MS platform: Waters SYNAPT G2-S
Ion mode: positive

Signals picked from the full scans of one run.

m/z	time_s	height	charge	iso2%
1054.260	1224	8.8e2	-	-
981.236	1227	1.7e3	-	-
984.230	1227	9.2e2	-	-
1057.244	1231	1.2e3	-	-
1024.255	1234	1.5e3	-	-
876.229	1234	1.3e3	-	-
1169.285	1234	1.0e3	1	-
1098.269	1236	1.1e3	-	-
688.168	1236	1.1e3	-	-
131.014	1236	1.4e3	-	-
1131.259	1237	9.5e2	-	-
951.234	1237	1.0e3	-	-
1128.260	1237	1.4e3	1	-
800.209	1237	9.6e2	-	-
459.456	1238	1.0e3	-	-
876.224	1238	1.4e3	-	-
1056.253	1238	1.2e3	-	-
801.216	1238	8.8e2	-	-
799.213	1242	1.2e3	-	-
983.240	1244	1.1e3	-	-
949.240	1248	2.9e3	-	-
1023.256	1248	2.1e3	-	-
1128.262	1248	1.3e3	1	-
538.141	1248	1.0e3	-	-
230.099	1248	9.8e2	-	-
981.222	1249	9.7e2	-	-
1096.280	1249	1.8e3	-	-
835.200	1249	1.6e3	-	-
800.218	1249	9.0e2	-	-
909.215	1249	1.2e3	1	-
538.142	1249	1.2e3	-	-
800.210	1251	9.2e2	-	-
762.184	1251	1.4e3	-	-
1130.262	1256	1.4e3	-	-
801.209	1258	1.0e3	1	15
236.056	1259	9.5e2	-	-
948.241	1261	3.1e3	-	-
762.187	1262	1.0e3	-	-
980.232	1262	2.4e3	1	-
1056.251	1264	1.4e3	-	-
983.231	1264	1.2e3	-	-
688.167	1269	1.0e3	-	-
875.229	1272	2.1e3	-	-
762.186	1274	1.1e3	-	-
1025.252	1275	9.0e2	-	-
799.210	1277	1.5e3	-	-
1056.245	1278	1.7e3	-	-
1024.255	1278	1.5e3	-	-
538.141	1279	1.4e3	1	-
873.226	1285	3.7e3	-	-
1128.261	1287	1.1e3	-	-
1058.241	1288	8.8e2	-	-
909.214	1289	1.4e3	1	24
1022.258	1289	2.1e3	-	-
1097.269	1293	2.0e3	-	-
1024.247	1293	1.2e3	-	-
1169.282	1293	1.1e3	-	-
761.185	1293	2.3e3	-	-
876.223	1293	1.2e3	-	-
800.212	1293	1.1e3	-	-
982.231	1293	2.3e3	-	-
1131.254	1298	8.8e2	1	-
983.229	1299	1.2e3	-	-
1169.284	1300	9.1e2	-	-
1098.268	1303	1.1e3	-	-
160.045	1305	1.5e3	-	-
687.170	1307	2.3e3	-	-
1169.280	1308	1.1e3	-	-
1024.264	1308	8.8e2	-	-
1171.284	1309	1.4e3	-	-
1098.274	1309	1.3e3	-	-
614.152	1309	9.8e2	-	-
501.033	1310	1.2e3	-	-
501.033	1318	1.3e3	-	-
1057.246	1321	1.1e3	-	-
1022.257	1321	2.5e3	-	-
613.155	1321	1.8e3	-	-
448.032	1321	1.1e3	-	-
1169.287	1324	9.0e2	-	-
160.045	1326	9.7e2	-	-
1130.273	1328	9.3e2	-	-
982.236	1329	1.7e3	1	-
1130.262	1331	1.3e3	-	-
800.211	1331	1.1e3	-	-
948.242	1332	2.8e3	-	-
160.047	1332	1.3e3	-	-
762.188	1332	8.8e2	-	-
1098.258	1334	8.8e2	-	-
950.241	1334	1.9e3	-	-
1095.277	1334	1.3e3	-	-
1171.288	1334	1.1e3	1	-
1129.271	1334	1.1e3	-	-
214.247	1335	1.4e3	-	-
1169.287	1335	9.5e2	-	-
876.225	1335	1.6e3	-	-
160.044	1335	9.7e2	-	-
983.231	1339	1.4e3	-	-
876.232	1339	1.2e3	-	-
78.985	1340	9.9e2	-	-
1171.293	1340	9.3e2	-	-
1056.247	1341	1.8e3	-	-
1169.287	1342	1.1e3	1	-
459.457	1342	1.0e3	-	-
538.142	1345	1.1e3	-	-
1055.260	1347	9.0e2	-	-
448.033	1349	9.5e2	-	-
1171.286	1350	1.3e3	-	-
981.232	1352	2.2e3	-	-
1097.270	1352	1.7e3	-	-
135.009	1352	1.1e3	-	-
1169.293	1352	1.0e3	-	-
801.203	1352	9.6e2	-	-
1128.263	1359	1.3e3	-	-
240.261	1361	1.1e3	-	-
835.193	1361	9.3e2	-	-
688.168	1362	1.2e3	1	-
950.239	1365	1.4e3	-	-
135.009	1366	1.1e3	-	-
1128.268	1366	1.0e3	-	-
836.197	1379	8.9e2	-	-
909.215	1381	1.3e3	1	-
800.205	1381	9.0e2	-	-
499.035	1381	1.3e3	-	-
950.252	1382	9.5e2	-	-
799.209	1385	1.4e3	-	-
835.200	1386	1.5e3	-	-
538.140	1386	1.4e3	-	-
875.226	1389	2.3e3	-	-
1054.247	1391	1.9e3	-	-
950.240	1391	1.4e3	1	-
1130.260	1391	1.3e3	-	-
876.226	1391	1.2e3	1	-
799.214	1391	1.2e3	-	-
1097.279	1392	1.4e3	-	-
909.214	1392	1.4e3	-	-
875.224	1392	2.4e3	-	-
983.234	1392	1.4e3	-	-
550.603	1401	8.9e2	-	-
459.456	1403	1.1e3	-	-
446.039	1407	1.0e3	-	-
801.210	1412	8.8e2	-	-
1129.262	1412	1.3e3	-	-
799.210	1416	1.3e3	-	-
984.232	1416	9.1e2	-	-
1169.287	1417	1.1e3	-	-
1131.260	1420	1.1e3	-	-
1057.236	1420	8.9e2	-	-
1170.278	1427	1.1e3	-	-
981.223	1430	9.2e2	-	-
950.249	1435	1.0e3	-	-
444.038	1435	8.9e2	-	-
835.204	1437	1.2e3	-	-
501.033	1445	8.9e2	-	-
1129.272	1446	1.1e3	-	-
1169.287	1446	1.1e3	-	-
835.200	1446	1.7e3	-	-
876.225	1446	1.1e3	-	-
1023.255	1447	2.2e3	-	-
1054.248	1449	1.7e3	-	-
1097.271	1449	1.6e3	-	-
1128.263	1449	1.4e3	-	-
1131.260	1449	1.0e3	-	-
876.220	1451	1.0e3	-	-
951.241	1451	9.0e2	-	-
800.212	1457	1.0e3	1	-
538.146	1458	8.9e2	-	-
1055.252	1459	1.9e3	-	-
1057.245	1460	1.1e3	-	-
875.226	1461	1.8e3	-	-
983.239	1462	9.0e2	-	-
1056.246	1462	1.9e3	1	-
799.211	1463	1.3e3	-	-
515.519	1470	9.0e2	-	-
950.244	1471	1.1e3	-	-
1057.256	1471	9.0e2	-	-
1131.262	1477	9.4e2	-	-
983.241	1479	1.0e3	-	-
1129.271	1483	1.1e3	-	-
334.327	1485	1.1e3	-	-
762.184	1488	1.2e3	1	-
